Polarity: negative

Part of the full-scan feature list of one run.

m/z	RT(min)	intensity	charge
341.110	0.92	4.3e2	-
1099.155	0.94	3.7e2	-
563.930	0.94	6.9e1	-
562.931	0.94	4.6e1	-
1063.029	0.95	8.3e1	-
1026.996	0.95	5.6e1	-
323.031	0.95	4.8e1	-
922.004	0.95	3.6e1	-
133.013	0.97	3.1e2	-
115.004	0.97	2.3e2	-
571.967	0.97	2.0e2	-
608.023	0.97	1.6e2	-
540.058	0.97	1.4e2	-
245.045	0.97	5.8e1	-
257.896	0.99	4.1e1	-
100.969	1.00	1.2e2	-
601.008	1.00	2.9e1	-
196.972	1.02	6.4e1	-
216.979	1.02	4.1e1	-
579.027	1.02	3.0e1	-
213.905	1.04	8.8e1	-
210.907	1.04	7.1e1	-
404.787	1.07	3.3e1	-
156.893	1.07	3.1e1	-
218.908	1.09	6.0e1	-
400.785	1.09	3.2e1	-
246.937	1.09	2.9e1	-
212.905	1.11	5.3e1	-
260.940	1.11	2.6e1	-
262.934	1.12	4.8e1	-
344.030	1.12	3.2e1	-
306.079	1.14	1.4e2	-
214.904	1.14	8.6e1	-
210.904	1.14	7.5e1	-
322.959	1.14	7.3e1	-
272.091	1.14	5.3e1	-
799.049	1.14	4.7e1	-
406.782	1.14	3.8e1	-
402.790	1.16	4.2e1	-
403.787	1.16	3.9e1	-
401.780	1.16	2.6e1	-
250.943	1.19	3.5e1	-
323.027	1.19	3.4e1	-
142.999	1.22	2.7e1	-
246.942	1.26	3.3e1	-
423.032	1.28	8.2e2	-
897.014	1.28	5.9e1	-
477.944	1.28	4.5e1	-
122.969	1.28	3.6e1	-
424.027	1.29	1.2e3	1
358.028	1.29	2.5e2	-
422.025	1.31	1.4e3	-
156.895	1.33	5.7e1	-
164.895	1.33	5.5e1	-
161.895	1.33	4.6e1	-
318.900	1.34	1.4e2	-
162.894	1.34	1.1e2	-
440.034	1.34	6.9e1	-
159.894	1.34	5.7e1	-
620.012	1.36	3.0e1	-
458.790	1.36	2.7e1	-
250.944	1.38	5.0e1	-
158.893	1.38	4.4e1	-
306.076	1.41	2.2e2	-
272.090	1.41	1.1e2	-
669.077	1.41	7.0e1	-
129.019	1.41	4.7e1	-
254.079	1.41	4.6e1	-
611.148	1.41	3.8e1	-
288.064	1.41	2.6e1	-
361.998	1.43	7.9e1	-
358.990	1.43	5.4e1	-
551.015	1.43	5.1e1	1
799.047	1.45	1.3e2	-
363.994	1.45	3.2e1	-
868.009	1.45	2.5e1	-
111.008	1.46	2.4e2	-
191.019	1.46	2.0e2	-
801.047	1.46	8.8e1	-
1238.095	1.46	6.1e1	-
254.980	1.46	5.2e1	-
796.029	1.46	4.6e1	-
870.997	1.46	4.1e1	-
1237.104	1.46	3.6e1	-
743.132	1.46	3.2e1	-
247.940	1.46	3.2e1	-
461.790	1.46	2.8e1	-
1180.174	1.48	3.0e2	1
540.058	1.48	2.2e2	1
250.945	1.48	5.2e1	-
683.992	1.50	3.5e2	1
1099.153	1.50	2.8e2	1
318.902	1.50	2.6e2	1
317.901	1.50	1.3e2	-
406.950	1.50	7.1e1	-
687.988	1.50	6.9e1	-
160.893	1.50	6.8e1	-
345.917	1.50	6.4e1	-
248.941	1.50	5.0e1	-
460.797	1.50	4.2e1	-
